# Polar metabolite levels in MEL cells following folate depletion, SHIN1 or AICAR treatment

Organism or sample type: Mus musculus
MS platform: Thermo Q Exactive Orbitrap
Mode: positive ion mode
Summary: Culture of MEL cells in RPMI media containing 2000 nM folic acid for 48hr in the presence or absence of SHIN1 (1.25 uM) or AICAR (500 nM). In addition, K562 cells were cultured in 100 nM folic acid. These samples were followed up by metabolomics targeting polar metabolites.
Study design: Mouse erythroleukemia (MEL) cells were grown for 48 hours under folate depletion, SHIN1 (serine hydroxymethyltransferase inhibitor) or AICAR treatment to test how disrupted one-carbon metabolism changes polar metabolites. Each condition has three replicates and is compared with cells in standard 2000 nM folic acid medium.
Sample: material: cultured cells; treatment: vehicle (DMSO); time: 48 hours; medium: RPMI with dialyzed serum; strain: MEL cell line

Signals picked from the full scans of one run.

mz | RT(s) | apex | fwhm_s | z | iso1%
278.123 | 305 | 3.3e5 | 24 | - | -
319.086 | 305 | 3.0e5 | 24 | - | -
214.083 | 305 | 2.7e5 | 20 | - | -
234.061 | 306 | 1.7e6 | 16 | 1 | 10
269.136 | 306 | 1.3e6 | 17 | 1 | 13
246.061 | 306 | 5.3e5 | 44 | - | -
274.054 | 306 | 5.1e5 | 34 | - | -
288.071 | 306 | 3.8e5 | 27 | - | -
233.077 | 306 | 3.4e5 | 26 | - | -
266.104 | 306 | 2.7e5 | 23 | - | -
246.145 | 306 | 2.7e5 | 33 | - | -
381.114 | 306 | 2.6e5 | 14 | - | -
172.108 | 306 | 2.1e5 | 22 | - | -
140.082 | 306 | 2.1e5 | 9 | - | -
468.135 | 307 | 3.5e5 | 20 | - | -
259.056 | 307 | 2.3e5 | 20 | - | -
204.087 | 308 | 1.3e6 | 23 | - | -
252.034 | 308 | 6.9e5 | 27 | - | -
291.119 | 308 | 4.2e5 | 50 | - | -
240.098 | 308 | 3.3e5 | 20 | - | -
232.101 | 308 | 2.6e5 | 17 | - | -
250.051 | 308 | 2.5e5 | 20 | - | -
238.092 | 309 | 1.4e6 | 24 | - | -
233.113 | 309 | 1.1e6 | 37 | - | -
206.066 | 309 | 8.1e5 | 24 | - | -
401.070 | 309 | 6.5e5 | 36 | - | -
287.088 | 309 | 5.6e5 | 27 | - | -
216.051 | 309 | 5.2e5 | 20 | - | -
266.087 | 309 | 5.0e5 | 23 | - | -
139.098 | 309 | 4.8e5 | 17 | - | -
340.064 | 309 | 4.2e5 | 19 | - | -
331.114 | 309 | 3.8e5 | 24 | - | -
358.075 | 309 | 3.4e5 | 54 | 1 | 6
276.090 | 309 | 3.4e5 | 24 | 1 | 7
200.056 | 309 | 3.3e5 | 44 | - | -
256.043 | 309 | 2.8e5 | 13 | - | -
167.092 | 309 | 2.4e5 | 10 | - | -
416.081 | 309 | 2.3e5 | 17 | - | -
176.056 | 309 | 2.1e5 | 24 | - | -
103.039 | 311 | 1.2e6 | 22 | - | -
85.029 | 311 | 4.6e5 | 22 | - | -
143.045 | 311 | 4.5e5 | 26 | - | -
189.074 | 311 | 3.8e5 | 13 | - | -
324.093 | 312 | 6.6e5 | 72 | - | -
142.061 | 312 | 4.9e5 | 16 | - | -
273.120 | 312 | 4.4e5 | 14 | - | -
263.088 | 312 | 3.1e5 | 22 | - | -
305.098 | 312 | 3.0e5 | 50 | - | -
148.067 | 312 | 2.3e5 | 9 | - | -
191.103 | 312 | 2.2e5 | 19 | - | -
144.982 | 314 | 1.4e6 | 6 | - | -
264.108 | 314 | 7.3e5 | 24 | - | -
146.981 | 314 | 6.8e5 | 6 | - | -
346.075 | 314 | 5.1e5 | 19 | - | -
329.115 | 314 | 3.8e5 | 28 | 1 | 7
304.114 | 314 | 3.7e5 | 16 | - | -
279.059 | 315 | 3.3e5 | 14 | - | -
112.051 | 317 | 1.8e6 | 14 | - | -
288.083 | 317 | 8.7e5 | 59 | - | -
137.046 | 317 | 7.6e5 | 14 | - | -
319.114 | 317 | 7.2e5 | 20 | - | -
150.040 | 317 | 6.8e5 | 12 | - | -
268.103 | 317 | 6.4e5 | 30 | 1 | 15
203.067 | 317 | 3.5e5 | 37 | - | -
142.050 | 317 | 3.3e5 | 82 | - | -
86.060 | 317 | 3.1e5 | 68 | - | -
258.109 | 317 | 2.4e5 | 31 | - | -
208.064 | 317 | 2.1e5 | 17 | - | -
189.087 | 318 | 1.3e6 | 35 | - | -
116.034 | 318 | 7.0e5 | 14 | - | -
301.120 | 318 | 6.6e5 | 14 | 1 | 18
111.059 | 318 | 5.0e5 | 6 | - | -
242.066 | 318 | 4.0e5 | 32 | - | -
228.098 | 318 | 3.8e5 | 19 | - | -
113.035 | 318 | 3.7e5 | 10 | - | -
119.082 | 318 | 2.7e5 | 17 | - | -
375.103 | 318 | 2.5e5 | 26 | 1 | 6
244.129 | 318 | 2.3e5 | 17 | - | -
173.153 | 319 | 3.9e5 | 7 | - | -
211.069 | 319 | 2.5e5 | 12 | - | -
198.088 | 319 | 2.4e5 | 32 | - | -
251.070 | 321 | 4.1e5 | 13 | - | -
111.086 | 321 | 2.9e5 | 6 | - | -
173.100 | 322 | 1.4e6 | 14 | - | -
111.051 | 322 | 7.3e5 | 10 | - | -
156.085 | 322 | 4.5e5 | 17 | - | -
252.072 | 322 | 3.0e5 | 22 | - | -
340.154 | 322 | 2.9e5 | 16 | - | -
257.094 | 324 | 9.1e5 | 17 | - | -
129.061 | 324 | 8.4e5 | 13 | - | -
199.089 | 324 | 3.9e5 | 19 | - | -
108.068 | 324 | 3.8e5 | 17 | - | -
319.046 | 324 | 3.6e5 | 10 | - | -
129.058 | 324 | 3.4e5 | 11 | - | -
174.090 | 325 | 1.6e6 | 17 | 1 | 9
137.071 | 325 | 1.4e6 | 17 | - | -
129.082 | 325 | 2.7e5 | 9 | - | -
265.111 | 325 | 2.2e5 | 10 | - | -
285.108 | 325 | 2.1e5 | 9 | - | -
285.089 | 327 | 8.8e5 | 10 | 1 | 20
